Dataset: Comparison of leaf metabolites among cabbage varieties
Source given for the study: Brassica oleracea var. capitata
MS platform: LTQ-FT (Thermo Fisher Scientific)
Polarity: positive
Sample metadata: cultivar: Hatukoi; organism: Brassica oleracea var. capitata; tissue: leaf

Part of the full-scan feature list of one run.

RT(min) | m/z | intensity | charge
36.92 | 377.041 | 1.1e5 | -
36.92 | 518.324 | 1.0e5 | 1
37.01 | 235.180 | 4.6e5 | 1
37.16 | 476.277 | 7.5e4 | 1
37.32 | 235.180 | 4.6e5 | 1
37.32 | 726.360 | 1.4e5 | -
37.32 | 469.353 | 6.9e4 | -
37.45 | 253.086 | 6.9e4 | -
37.48 | 380.032 | 1.8e5 | 1
37.51 | 518.324 | 2.5e5 | 1
37.61 | 236.184 | 1.0e5 | -
37.64 | 378.035 | 6.0e5 | -
37.81 | 469.353 | 6.9e4 | -
37.87 | 378.035 | 5.8e5 | 1
38.07 | 378.035 | 5.9e5 | -
38.11 | 235.180 | 4.8e5 | 1
38.14 | 380.032 | 1.8e5 | 1
38.27 | 236.184 | 1.1e5 | -
38.37 | 379.040 | 8.0e4 | -
38.67 | 236.184 | 1.2e5 | -
38.87 | 377.041 | 1.3e5 | 1
38.94 | 833.518 | 9.0e4 | -
39.04 | 380.032 | 1.8e5 | -
39.20 | 235.180 | 5.0e5 | -
39.23 | 540.947 | 8.6e4 | -
39.33 | 380.032 | 1.9e5 | -
39.36 | 338.341 | 6.6e4 | -
39.52 | 378.035 | 6.3e5 | -
39.62 | 1118.723 | 2.3e5 | 1
39.62 | 236.184 | 1.1e5 | -
39.78 | 235.180 | 4.9e5 | 1
39.78 | 235.176 | 7.1e4 | -
39.85 | 338.341 | 8.2e4 | 1
39.88 | 380.032 | 1.9e5 | -
39.91 | 378.035 | 6.8e5 | -
39.91 | 520.340 | 1.1e5 | 1
40.04 | 378.035 | 6.4e5 | 1
40.04 | 235.180 | 5.4e5 | 1
40.14 | 377.041 | 1.2e5 | -
40.17 | 235.180 | 5.0e5 | -
40.37 | 380.032 | 1.8e5 | -
40.40 | 338.342 | 9.3e4 | 1
40.43 | 378.035 | 6.2e5 | -
40.46 | 235.180 | 5.0e5 | -
40.46 | 790.242 | 1.5e5 | 1
40.49 | 432.238 | 3.9e5 | 1
40.49 | 415.211 | 2.8e5 | 1
40.49 | 532.290 | 1.5e5 | 1
40.49 | 846.443 | 9.4e4 | 1
40.63 | 236.184 | 1.2e5 | -
40.73 | 236.184 | 1.1e5 | -
40.86 | 378.035 | 6.3e5 | 1
40.86 | 377.041 | 1.2e5 | -
40.89 | 338.342 | 8.4e4 | -
41.02 | 540.612 | 1.1e5 | -
41.08 | 726.360 | 9.5e4 | 1
41.18 | 235.180 | 5.3e5 | -
41.21 | 378.035 | 6.4e5 | -
41.27 | 454.293 | 1.2e5 | 1
41.31 | 236.184 | 1.1e5 | -
41.37 | 380.032 | 1.9e5 | -
41.47 | 379.038 | 9.3e4 | -
41.62 | 380.032 | 2.0e5 | 1
41.66 | 378.035 | 6.6e5 | -
41.66 | 236.184 | 1.2e5 | -
41.69 | 377.041 | 1.3e5 | 1
41.78 | 378.035 | 6.7e5 | -
41.81 | 496.340 | 1.9e5 | 1
41.81 | 236.184 | 9.4e4 | -
41.81 | 779.542 | 8.8e4 | 1
41.90 | 380.032 | 1.9e5 | -
41.93 | 778.539 | 1.6e5 | -
41.99 | 235.180 | 5.4e5 | -
42.08 | 378.035 | 6.6e5 | 1
42.11 | 235.180 | 5.4e5 | -
42.23 | 235.180 | 5.1e5 | 1
42.26 | 236.184 | 1.2e5 | -
42.38 | 236.184 | 1.2e5 | -
42.41 | 378.035 | 6.5e5 | -
42.41 | 235.180 | 5.3e5 | 1
42.41 | 709.481 | 2.5e5 | -
42.63 | 378.035 | 6.3e5 | -
42.63 | 236.184 | 1.1e5 | -
42.69 | 540.612 | 1.0e5 | -
42.73 | 378.035 | 6.6e5 | 1
42.73 | 235.180 | 5.3e5 | -
43.13 | 236.184 | 1.2e5 | -
43.26 | 378.035 | 6.1e5 | -
43.32 | 380.032 | 2.1e5 | 1
43.35 | 235.180 | 5.2e5 | -
43.38 | 378.035 | 6.5e5 | -
43.51 | 726.507 | 1.0e5 | -
43.54 | 235.180 | 5.7e5 | -
43.82 | 710.484 | 8.6e4 | -
43.85 | 235.180 | 5.4e5 | -
43.97 | 379.038 | 1.0e5 | -
44.09 | 235.180 | 5.8e5 | 1
44.12 | 378.035 | 7.0e5 | 1
44.15 | 954.616 | 1.3e5 | 1
44.21 | 380.032 | 2.0e5 | -
